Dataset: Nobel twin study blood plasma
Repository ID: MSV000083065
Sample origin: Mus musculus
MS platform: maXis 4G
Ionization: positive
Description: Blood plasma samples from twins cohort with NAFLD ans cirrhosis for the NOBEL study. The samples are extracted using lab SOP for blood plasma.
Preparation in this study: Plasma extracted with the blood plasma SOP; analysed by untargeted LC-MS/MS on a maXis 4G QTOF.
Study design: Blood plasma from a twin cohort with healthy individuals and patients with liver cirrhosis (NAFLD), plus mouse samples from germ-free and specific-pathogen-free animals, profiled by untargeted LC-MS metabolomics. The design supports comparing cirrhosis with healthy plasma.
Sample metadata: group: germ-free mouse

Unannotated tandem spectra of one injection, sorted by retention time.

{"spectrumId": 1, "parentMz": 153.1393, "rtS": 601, "peaks": [[153.139, 100], [113.963, 15], [107.964, 15], [126.975, 11], [134.994, 11], [109.959, 10], [133.933, 10], [127.006, 10], [111.083, 9], [125.973, 8], [109.099, 7], [102.950, 7], [83.951, 7], [109.074, 5], [100.937, 2]]}

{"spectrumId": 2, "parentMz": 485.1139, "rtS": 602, "peaks": [[485.108, 100], [123.042, 8], [299.066, 8], [371.015, 7], [283.056, 6], [223.063, 6], [417.472, 6], [410.155, 6], [123.120, 6], [159.011, 6], [241.981, 5], [264.782, 5], [193.037, 5], [232.052, 5], [439.685, 5], [211.903, 5], [219.114, 5], [483.211, 5], [165.019, 5], [206.941, 5], [155.070, 5], [359.041, 5]]}

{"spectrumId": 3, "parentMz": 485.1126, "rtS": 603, "peaks": [[485.116, 100], [440.998, 14], [260.147, 10], [365.131, 9], [156.986, 9], [233.069, 8], [211.096, 7], [253.081, 7], [315.112, 7], [226.042, 7], [343.832, 7], [479.206, 7], [79.055, 7], [482.382, 7], [332.098, 7], [408.455, 7], [474.676, 7], [85.071, 6], [191.069, 6], [387.185, 6], [123.120, 6], [483.274, 6]]}

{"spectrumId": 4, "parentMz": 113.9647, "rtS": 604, "peaks": [[113.963, 100], [100.009, 32], [90.948, 31], [101.004, 30], [108.957, 29], [83.064, 22], [91.000, 22], [92.002, 21], [108.011, 19], [103.010, 14], [99.005, 12], [80.938, 11], [81.004, 11], [95.050, 11], [97.065, 10], [92.998, 8], [81.999, 3]]}

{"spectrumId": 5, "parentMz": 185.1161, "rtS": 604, "peaks": [[185.115, 100], [161.974, 29], [172.094, 11], [143.962, 10], [94.003, 9], [100.896, 9], [143.920, 9], [166.998, 9], [131.056, 8], [178.956, 8], [158.065, 8], [135.992, 7], [170.975, 7], [142.963, 7], [113.964, 7], [132.971, 7], [159.004, 7], [101.953, 7], [114.959, 7], [143.996, 6], [149.099, 6], [167.105, 6]]}

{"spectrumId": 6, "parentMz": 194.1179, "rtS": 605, "peaks": [[194.119, 100], [135.044, 23], [169.963, 23], [83.028, 15], [83.930, 13], [113.940, 9], [154.049, 9], [151.956, 9], [138.068, 9], [170.946, 9], [177.028, 8], [107.962, 8], [109.964, 7], [111.084, 7], [151.934, 6], [140.954, 6], [166.983, 3]]}

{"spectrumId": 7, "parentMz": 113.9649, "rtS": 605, "peaks": [[113.964, 100], [90.949, 31], [92.000, 18], [100.009, 17], [91.004, 16], [100.944, 11], [107.014, 9], [112.016, 9], [101.006, 8], [81.998, 8], [110.011, 8], [102.947, 7]]}

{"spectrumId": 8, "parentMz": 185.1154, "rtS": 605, "peaks": [[185.116, 100], [114.959, 18], [118.930, 17], [163.986, 15], [170.001, 14], [149.074, 13], [132.966, 12], [134.958, 12], [142.962, 12], [138.966, 12], [174.904, 11], [122.910, 10], [161.975, 10], [172.939, 10], [159.933, 10], [141.946, 10], [168.108, 9], [143.962, 9], [115.964, 8], [123.083, 8], [98.969, 8], [76.029, 8]]}

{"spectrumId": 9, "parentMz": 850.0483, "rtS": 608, "peaks": [[807.995, 100], [809.000, 18], [850.049, 16], [567.256, 11], [547.408, 10], [502.770, 8], [755.180, 8], [247.934, 7], [337.950, 7], [441.988, 6], [199.969, 6], [577.944, 6], [340.922, 6], [451.949, 6], [460.429, 6], [524.025, 6], [603.336, 6], [745.401, 6], [248.919, 5], [226.999, 5], [354.812, 5], [360.942, 5]]}

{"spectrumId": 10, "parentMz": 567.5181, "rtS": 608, "peaks": [[567.519, 100], [565.335, 32], [328.161, 12], [327.164, 11], [293.183, 6], [565.270, 6], [143.967, 5], [143.013, 5], [310.319, 5], [369.306, 5], [377.736, 5], [145.074, 4], [145.123, 4], [212.150, 4], [487.200, 4], [228.222, 4], [351.154, 4], [425.081, 4], [332.314, 4], [410.005, 4], [484.321, 4], [95.087, 4]]}

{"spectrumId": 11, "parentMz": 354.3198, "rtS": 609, "peaks": [[331.304, 100], [354.322, 51], [313.295, 41], [311.190, 38], [147.084, 34], [189.008, 34], [329.201, 31], [187.008, 29], [332.313, 28], [329.157, 22], [185.011, 19], [293.175, 18], [77.005, 17], [338.338, 17], [330.224, 17], [117.076, 16], [135.121, 16], [75.029, 15], [349.313, 15], [223.108, 14], [331.154, 14], [89.044, 12]]}

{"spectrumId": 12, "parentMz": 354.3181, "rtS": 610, "peaks": [[331.304, 100], [113.081, 36], [131.092, 35], [313.295, 35], [349.315, 32], [147.085, 31], [100.066, 27], [265.104, 26], [338.334, 26], [95.020, 25], [121.068, 25], [101.042, 22], [332.310, 22], [311.181, 21], [219.038, 20], [184.951, 19], [333.307, 19], [295.280, 18], [192.049, 17], [109.103, 16], [340.233, 16], [118.075, 14]]}

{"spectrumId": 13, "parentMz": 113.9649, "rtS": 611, "peaks": [[113.965, 100], [91.002, 88], [81.996, 42], [92.000, 28], [83.061, 20], [100.009, 20], [100.946, 19], [99.014, 15], [103.013, 15], [84.996, 13], [110.012, 13], [90.949, 8], [112.017, 5], [80.931, 5]]}

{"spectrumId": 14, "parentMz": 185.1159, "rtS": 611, "peaks": [[185.117, 100], [115.966, 21], [84.960, 20], [142.965, 19], [162.006, 19], [160.993, 18], [124.084, 17], [143.961, 14], [143.995, 12], [170.068, 12], [180.018, 11], [132.969, 11], [158.943, 11], [145.929, 10], [158.071, 10], [163.965, 9], [100.975, 9], [128.937, 9], [98.965, 9], [101.948, 9], [117.980, 8], [114.964, 8]]}

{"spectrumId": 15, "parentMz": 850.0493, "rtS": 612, "peaks": [[808.009, 100], [850.044, 31], [809.007, 18], [245.939, 9], [143.102, 8], [227.927, 7], [450.236, 7], [304.932, 7], [292.923, 6], [299.933, 6], [175.989, 6], [125.032, 6], [543.953, 6], [807.882, 6], [206.135, 6], [248.935, 6], [355.067, 6], [503.019, 6], [391.766, 5], [656.017, 5], [114.063, 5], [220.997, 5]]}

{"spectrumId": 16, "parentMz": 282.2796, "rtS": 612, "peaks": [[282.282, 100], [85.030, 20], [191.188, 19], [100.074, 17], [107.010, 16], [185.178, 16], [123.118, 16], [167.995, 16], [121.103, 14], [247.245, 14], [248.239, 14], [139.111, 14], [181.158, 12], [111.117, 12], [123.043, 11], [140.987, 11], [163.041, 11], [205.197, 11], [86.061, 11], [245.229, 10], [127.969, 9], [197.008, 9]]}

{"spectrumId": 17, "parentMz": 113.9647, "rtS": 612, "peaks": [[113.965, 100], [100.008, 75], [92.002, 72], [90.949, 43], [83.064, 37], [108.012, 29], [91.965, 25], [90.999, 25], [108.957, 22], [99.006, 22], [97.026, 21], [112.002, 20], [94.946, 16], [100.944, 15]]}

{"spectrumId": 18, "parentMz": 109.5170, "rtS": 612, "peaks": [[87.005, 100], [96.010, 55], [78.000, 22], [98.015, 12], [97.011, 8], [106.016, 7], [86.009, 6], [82.997, 6], [88.008, 5], [80.940, 4], [95.011, 4], [99.016, 4]]}

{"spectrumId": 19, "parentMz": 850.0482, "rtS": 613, "peaks": [[808.000, 100], [809.005, 18], [850.045, 11], [317.938, 10], [129.061, 7], [339.973, 7], [286.811, 7], [311.077, 7], [228.915, 7], [344.017, 7], [451.969, 7], [236.964, 7], [563.953, 7], [499.266, 6], [162.052, 6], [809.776, 6], [404.211, 6], [675.971, 6], [727.544, 6], [153.985, 6], [478.145, 6], [676.180, 6]]}

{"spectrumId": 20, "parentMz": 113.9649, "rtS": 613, "peaks": [[113.964, 100], [91.001, 87], [100.008, 60], [90.950, 24], [90.000, 14], [94.006, 14], [105.012, 13], [96.088, 11], [91.997, 10], [89.967, 10], [108.014, 9], [75.947, 8], [83.063, 8], [94.902, 8], [98.006, 8], [99.005, 8], [100.946, 7]]}

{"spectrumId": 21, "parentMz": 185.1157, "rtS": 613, "peaks": [[185.116, 100], [110.977, 20], [139.079, 20], [118.947, 18], [146.971, 16], [162.009, 16], [117.983, 15], [91.053, 14], [143.952, 14], [153.958, 13], [127.093, 12], [160.975, 12], [181.948, 12], [167.026, 12], [142.048, 11], [148.975, 11], [142.090, 11], [84.938, 10], [130.073, 10], [143.082, 10], [143.920, 10], [131.089, 9]]}

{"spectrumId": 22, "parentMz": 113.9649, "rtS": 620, "peaks": [[113.964, 100], [92.000, 49], [90.948, 41], [91.001, 40], [100.007, 28], [80.995, 18], [86.994, 17], [102.010, 16], [108.960, 16], [99.011, 15], [93.007, 14], [90.001, 14], [97.068, 12], [111.016, 12], [94.006, 11], [102.960, 11]]}

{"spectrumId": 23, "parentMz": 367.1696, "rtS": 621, "peaks": [[367.174, 100], [349.154, 38], [365.183, 15], [183.117, 13], [83.090, 13], [193.072, 13], [117.954, 12], [185.024, 12], [142.081, 12], [233.141, 12], [291.127, 12], [240.095, 12], [297.101, 12], [326.027, 12], [248.045, 11], [255.102, 11], [80.951, 11], [169.008, 11], [229.027, 11], [257.045, 11], [311.091, 11], [321.273, 11]]}

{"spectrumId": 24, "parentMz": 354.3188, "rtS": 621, "peaks": [[331.303, 100], [332.311, 42], [313.293, 35], [354.321, 35], [77.007, 20], [117.072, 18], [131.090, 16], [314.293, 14], [113.078, 13], [101.043, 12], [349.313, 12], [99.063, 10], [333.305, 9], [129.074, 9], [111.061, 7], [121.071, 7], [149.102, 7], [135.083, 7], [315.286, 6], [296.287, 6], [147.092, 6], [225.210, 6]]}

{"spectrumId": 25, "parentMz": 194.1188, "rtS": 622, "peaks": [[194.122, 100], [135.045, 77], [169.957, 32], [170.975, 28], [147.989, 23], [160.042, 19], [170.998, 19], [172.978, 18], [85.030, 18], [150.939, 17], [175.043, 14], [107.967, 13], [154.969, 12], [151.952, 12], [102.950, 12], [133.959, 11], [83.084, 8], [113.942, 6]]}

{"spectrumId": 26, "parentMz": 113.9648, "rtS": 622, "peaks": [[113.965, 100], [90.947, 27], [92.001, 24], [91.004, 23], [101.007, 23], [100.007, 19], [108.019, 14], [104.004, 13], [81.997, 11], [89.005, 11], [102.012, 11], [80.000, 11], [108.962, 11], [103.010, 9]]}

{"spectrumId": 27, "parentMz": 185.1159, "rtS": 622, "peaks": [[185.114, 100], [161.969, 32], [163.119, 23], [179.980, 23], [118.948, 16], [135.996, 14], [138.983, 13], [143.996, 13], [176.957, 13], [79.055, 13], [128.953, 12], [129.962, 12], [145.101, 12], [163.949, 12], [125.967, 12], [142.034, 12], [182.949, 12], [181.952, 10], [160.974, 9], [114.954, 9], [142.963, 8], [101.074, 8]]}

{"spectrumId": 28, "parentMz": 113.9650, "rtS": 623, "peaks": [[91.003, 100], [113.964, 68], [99.009, 22], [92.004, 21], [100.009, 20], [90.950, 20], [83.063, 19], [100.943, 15], [80.934, 14], [102.011, 12], [108.013, 11], [82.995, 11], [97.971, 10], [88.003, 10], [81.995, 9], [89.950, 9], [86.063, 6]]}

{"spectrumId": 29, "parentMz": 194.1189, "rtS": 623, "peaks": [[194.120, 100], [135.044, 15], [107.049, 13], [154.967, 11], [134.924, 10], [192.127, 9], [180.884, 8], [108.961, 8], [170.942, 8], [107.963, 7], [83.087, 6], [123.045, 6], [151.946, 6], [152.956, 5], [166.983, 5], [136.051, 4]]}

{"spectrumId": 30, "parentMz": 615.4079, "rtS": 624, "peaks": [[335.167, 100], [336.171, 26], [334.162, 25], [337.165, 17], [333.154, 16], [353.178, 14], [352.178, 10], [239.056, 5], [338.168, 4], [180.999, 4], [339.160, 4], [189.007, 4], [275.071, 4], [126.985, 3], [612.359, 3]]}

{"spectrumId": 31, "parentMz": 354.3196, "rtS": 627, "peaks": [[331.301, 100], [354.318, 38], [77.007, 27], [313.295, 23], [113.081, 16], [147.086, 14], [95.017, 12], [349.310, 11], [81.071, 11], [131.089, 10], [333.308, 10], [230.139, 9], [121.069, 9], [251.273, 9], [75.027, 8], [136.088, 7], [145.106, 7], [167.125, 7], [101.041, 6], [127.096, 6], [248.925, 6], [201.873, 6]]}

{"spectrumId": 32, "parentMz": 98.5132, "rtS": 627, "peaks": [[87.006, 100], [96.010, 75], [97.010, 52], [88.004, 52], [82.998, 16], [86.008, 14]]}

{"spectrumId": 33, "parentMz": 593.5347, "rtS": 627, "peaks": [[593.540, 100], [575.518, 34], [576.523, 31], [447.769, 23], [302.076, 21], [313.106, 21], [295.158, 20], [175.072, 19], [379.270, 19], [447.045, 19], [210.989, 18], [184.075, 17], [123.086, 17], [268.258, 17], [292.228, 17], [80.948, 16], [434.300, 16], [106.072, 15], [111.082, 15], [339.105, 15], [355.094, 15], [428.246, 15]]}

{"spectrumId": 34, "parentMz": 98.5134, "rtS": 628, "peaks": [[87.005, 100], [96.011, 61], [86.009, 16], [88.004, 12], [97.008, 5]]}

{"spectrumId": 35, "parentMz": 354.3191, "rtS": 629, "peaks": [[331.304, 100], [332.304, 38], [354.320, 36], [75.028, 30], [313.290, 24], [77.007, 17], [349.316, 15], [117.075, 12], [83.088, 11], [113.079, 11], [295.285, 9], [131.087, 7], [99.063, 7], [164.874, 6], [350.316, 6], [121.066, 5], [147.088, 5], [315.296, 5], [135.083, 5], [97.014, 5], [286.263, 5], [95.088, 5]]}

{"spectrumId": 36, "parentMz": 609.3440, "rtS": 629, "peaks": [[609.345, 100], [607.313, 15], [337.209, 7], [361.891, 6], [244.214, 6], [607.644, 6], [485.855, 6], [527.008, 5], [237.079, 5], [474.062, 5], [347.993, 5], [549.268, 5], [180.975, 5], [309.134, 5], [380.335, 5], [468.909, 5], [111.043, 5], [376.252, 5], [145.100, 4], [177.092, 4], [253.105, 4], [550.783, 4]]}

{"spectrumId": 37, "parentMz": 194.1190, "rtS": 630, "peaks": [[194.118, 100], [107.960, 16], [109.959, 16], [135.044, 15], [136.048, 12], [170.950, 12], [146.047, 12], [172.980, 12], [142.077, 10], [187.048, 10], [85.931, 10], [113.945, 10], [117.939, 10], [83.088, 9], [97.065, 8], [167.956, 8], [148.994, 7], [108.963, 7], [130.931, 6], [151.938, 4]]}

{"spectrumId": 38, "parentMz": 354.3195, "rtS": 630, "peaks": [[331.304, 100], [354.319, 48], [313.296, 20], [332.305, 19], [131.089, 10], [99.063, 10], [349.316, 10], [77.007, 9], [314.293, 8], [113.079, 7], [75.026, 7], [295.283, 7], [149.103, 7], [147.083, 6], [117.072, 5], [333.307, 5], [83.087, 4], [145.105, 4], [95.017, 4], [329.288, 4], [115.058, 3], [131.046, 3]]}

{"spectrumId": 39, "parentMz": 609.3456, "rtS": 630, "peaks": [[609.350, 100], [607.330, 11], [232.031, 7], [505.103, 7], [147.029, 7], [418.757, 6], [170.062, 5], [185.975, 5], [203.048, 5], [264.240, 5], [329.198, 5], [335.187, 5], [469.172, 5], [160.012, 5], [162.136, 5], [309.177, 5], [351.178, 5], [419.329, 4], [171.103, 4], [269.130, 4], [557.758, 4], [137.057, 4]]}

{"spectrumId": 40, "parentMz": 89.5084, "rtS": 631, "peaks": [[87.006, 100], [78.001, 19], [88.007, 15], [84.003, 6], [87.082, 5]]}

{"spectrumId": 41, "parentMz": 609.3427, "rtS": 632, "peaks": [[609.343, 100], [607.315, 24], [589.322, 6], [196.962, 6], [569.469, 6], [89.057, 6], [370.954, 6], [293.185, 6], [393.309, 6], [282.857, 5], [129.096, 5], [227.825, 5], [123.043, 5], [223.012, 5], [606.346, 5], [251.934, 5], [287.180, 5], [395.151, 5], [547.043, 5], [169.119, 5], [214.078, 5], [267.080, 5]]}

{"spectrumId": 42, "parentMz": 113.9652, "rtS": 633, "peaks": [[113.965, 100], [91.001, 79], [101.005, 50], [90.948, 37], [92.002, 37], [100.008, 32], [100.944, 22], [80.998, 17], [82.998, 16], [82.003, 14], [89.004, 13], [90.001, 12], [102.011, 12], [103.013, 12], [84.945, 8], [85.939, 8], [83.918, 3]]}

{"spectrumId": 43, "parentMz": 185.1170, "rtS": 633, "peaks": [[185.117, 100], [161.971, 39], [114.956, 29], [126.970, 21], [75.048, 20], [139.077, 17], [143.959, 17], [115.963, 16], [142.953, 16], [151.090, 15], [143.928, 13], [117.951, 12], [155.975, 12], [179.938, 12], [82.947, 11], [145.956, 11], [124.083, 11], [143.089, 11], [178.994, 11], [131.975, 10], [161.926, 10], [117.925, 10]]}

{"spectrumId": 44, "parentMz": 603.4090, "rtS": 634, "peaks": [[603.412, 100], [335.174, 26], [165.096, 22], [307.114, 22], [524.432, 22], [548.423, 21], [207.100, 19], [430.236, 19], [433.152, 19], [89.054, 18], [413.792, 18], [350.083, 17], [145.047, 17], [170.914, 17], [179.985, 16], [352.183, 16], [240.836, 15], [232.113, 15], [505.331, 15], [586.408, 15], [601.312, 15], [196.848, 14]]}

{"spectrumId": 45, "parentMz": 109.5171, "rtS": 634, "peaks": [[87.005, 100], [96.010, 50], [78.001, 12], [97.011, 7], [106.016, 7], [80.941, 6], [88.006, 5], [95.012, 5], [98.012, 4], [105.015, 4], [86.008, 3]]}

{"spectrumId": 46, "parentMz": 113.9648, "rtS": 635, "peaks": [[113.965, 100], [91.002, 72], [101.009, 27], [90.948, 25], [99.007, 21], [79.997, 12], [104.010, 11], [81.001, 10], [99.991, 9], [83.065, 9], [91.999, 8], [105.949, 8], [81.996, 8], [107.945, 8], [108.008, 4]]}

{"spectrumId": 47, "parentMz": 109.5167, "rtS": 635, "peaks": [[87.006, 100], [96.011, 76], [78.000, 31], [97.010, 14], [86.009, 14], [99.014, 13], [88.007, 11], [106.016, 9], [105.014, 6], [82.997, 6], [90.948, 6], [95.013, 5]]}

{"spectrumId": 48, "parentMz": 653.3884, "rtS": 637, "peaks": [[653.389, 100], [267.118, 17], [413.950, 13], [465.816, 12], [612.911, 12], [89.058, 12], [329.173, 11], [302.898, 11], [243.129, 11], [372.984, 10], [595.140, 10], [181.084, 10], [306.835, 10], [284.120, 10], [379.135, 10], [396.371, 10], [651.334, 10], [99.118, 10], [84.045, 9], [321.249, 9], [566.989, 9], [133.093, 9]]}

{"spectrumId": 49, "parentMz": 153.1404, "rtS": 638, "peaks": [[153.138, 100], [133.930, 10], [130.974, 8], [105.953, 8], [102.947, 7], [107.941, 7], [83.934, 7], [137.075, 7], [96.083, 6], [132.960, 5], [141.945, 5], [131.957, 4], [140.945, 4]]}

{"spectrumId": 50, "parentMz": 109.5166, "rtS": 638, "peaks": [[87.005, 100], [96.010, 32], [88.006, 26], [97.011, 14], [78.000, 14], [105.017, 6], [86.007, 6], [99.948, 4], [106.014, 4], [81.071, 3]]}

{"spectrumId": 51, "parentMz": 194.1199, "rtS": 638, "peaks": [[194.119, 100], [135.052, 18], [107.962, 15], [182.114, 14], [119.088, 12], [80.948, 10], [124.078, 10], [176.107, 10], [119.960, 10], [125.967, 10], [169.963, 10], [111.118, 9], [156.976, 9], [120.082, 8], [125.941, 8], [129.037, 8], [90.946, 8], [147.983, 8], [157.008, 7], [116.971, 7], [151.950, 6], [168.943, 4]]}

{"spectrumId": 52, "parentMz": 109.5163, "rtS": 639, "peaks": [[87.006, 100], [96.011, 66], [97.011, 19], [77.999, 17], [99.015, 13], [88.006, 11], [79.002, 9], [93.003, 7], [86.007, 7], [98.014, 5], [100.948, 5], [100.017, 5], [82.999, 4], [80.942, 3], [104.017, 3]]}

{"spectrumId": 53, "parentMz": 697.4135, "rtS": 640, "peaks": [[697.413, 100], [329.157, 18], [469.346, 14], [481.374, 13], [556.664, 11], [288.112, 11], [173.134, 11], [199.074, 10], [424.202, 10], [604.372, 10], [116.082, 9], [168.038, 9], [227.126, 9], [447.168, 9], [215.008, 9], [291.159, 9], [360.317, 9], [623.027, 9], [642.418, 9], [648.013, 9], [694.338, 9], [151.115, 8]]}

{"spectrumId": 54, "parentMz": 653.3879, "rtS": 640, "peaks": [[653.383, 100], [246.002, 19], [329.163, 18], [102.076, 17], [195.107, 15], [385.279, 14], [103.076, 14], [212.967, 14], [323.202, 14], [97.099, 13], [588.242, 13], [393.290, 12], [446.952, 12], [307.150, 12], [179.068, 12], [389.127, 12], [558.591, 12], [228.991, 11], [258.828, 11], [371.043, 11], [536.117, 11], [614.999, 11]]}

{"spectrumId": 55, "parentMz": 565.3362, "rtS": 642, "peaks": [[123.085, 100], [255.121, 86], [393.295, 84], [495.218, 68], [317.258, 67], [379.196, 67], [360.366, 63], [563.327, 63], [519.277, 62], [360.192, 59], [144.079, 57], [301.274, 57], [271.152, 54], [284.873, 54], [165.089, 52], [336.918, 52], [408.870, 52], [286.135, 51], [307.026, 51], [529.343, 51], [540.118, 51], [80.947, 48]]}

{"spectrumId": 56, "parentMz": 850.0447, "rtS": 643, "peaks": [[808.001, 100], [184.075, 30], [850.045, 25], [245.939, 13], [809.000, 11], [225.932, 9], [847.594, 8], [228.907, 7], [355.067, 7], [387.005, 6], [675.979, 6], [337.818, 6], [810.537, 6], [300.040, 5], [554.952, 5], [248.912, 5], [460.979, 5], [205.114, 5], [705.456, 5], [135.091, 5], [324.930, 4], [525.073, 4]]}

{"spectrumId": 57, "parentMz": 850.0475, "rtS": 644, "peaks": [[808.000, 100], [808.985, 14], [675.980, 12], [184.071, 10], [471.964, 8], [233.079, 8], [185.949, 8], [648.354, 8], [164.904, 7], [289.159, 7], [646.084, 7], [809.035, 7], [220.016, 7], [276.982, 7], [164.961, 6], [357.858, 6], [804.454, 6], [103.073, 6], [255.954, 6], [431.947, 6], [810.021, 6], [430.230, 6]]}

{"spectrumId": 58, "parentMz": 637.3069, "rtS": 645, "peaks": [[637.310, 100], [581.244, 39], [337.025, 21], [393.087, 19], [582.246, 17], [525.181, 17], [147.119, 10], [469.112, 8], [634.417, 6], [179.105, 5], [295.110, 5], [83.051, 5], [583.241, 5], [305.237, 5], [312.833, 4], [526.180, 4], [575.428, 4], [241.034, 4], [471.133, 4], [301.137, 4], [262.900, 4], [463.232, 4]]}

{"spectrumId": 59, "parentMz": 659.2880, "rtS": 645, "peaks": [[659.293, 100], [197.078, 22], [85.068, 19], [360.321, 17], [582.694, 17], [198.956, 15], [515.392, 15], [89.061, 14], [177.116, 14], [462.239, 14], [647.965, 14], [657.171, 14], [231.019, 13], [598.126, 13], [489.061, 12], [585.304, 12], [527.273, 12], [149.131, 12], [312.754, 12], [438.982, 12], [266.170, 11], [274.109, 11]]}

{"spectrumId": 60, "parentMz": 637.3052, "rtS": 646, "peaks": [[637.302, 100], [337.030, 44], [393.087, 25], [581.246, 23], [525.175, 21], [239.044, 19], [137.058, 15], [582.242, 15], [526.177, 14], [481.144, 9], [470.127, 9], [260.807, 9], [164.023, 9], [634.472, 9], [153.050, 8], [577.309, 8], [425.199, 8], [146.094, 7], [147.119, 7], [178.119, 7], [179.014, 7], [222.838, 7]]}

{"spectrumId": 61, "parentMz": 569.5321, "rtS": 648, "peaks": [[569.533, 100], [77.006, 8], [317.252, 8], [117.074, 4], [331.305, 3], [551.529, 3], [95.088, 2], [567.353, 2], [75.027, 2], [85.104, 2], [113.076, 2], [553.517, 2], [237.139, 2], [145.103, 2], [567.277, 1], [347.178, 1], [197.077, 1], [81.074, 1], [135.085, 1], [137.061, 1], [80.949, 1], [314.271, 1]]}

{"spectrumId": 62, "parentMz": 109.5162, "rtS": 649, "peaks": [[87.006, 100], [88.006, 33], [96.011, 30], [97.010, 13], [79.002, 11], [82.997, 9], [98.017, 5], [82.938, 4], [104.018, 4], [87.058, 4], [90.985, 3], [98.952, 3]]}

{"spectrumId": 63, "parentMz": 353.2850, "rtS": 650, "peaks": [[331.303, 100], [313.293, 46], [353.284, 41], [131.092, 31], [77.006, 21], [75.028, 19], [351.180, 14], [347.183, 14], [111.117, 13], [99.063, 13], [107.055, 13], [93.035, 12], [101.040, 11], [113.077, 11], [314.292, 10], [313.200, 10], [193.051, 10], [301.139, 9], [333.287, 9], [201.023, 9], [87.064, 8], [96.926, 8]]}
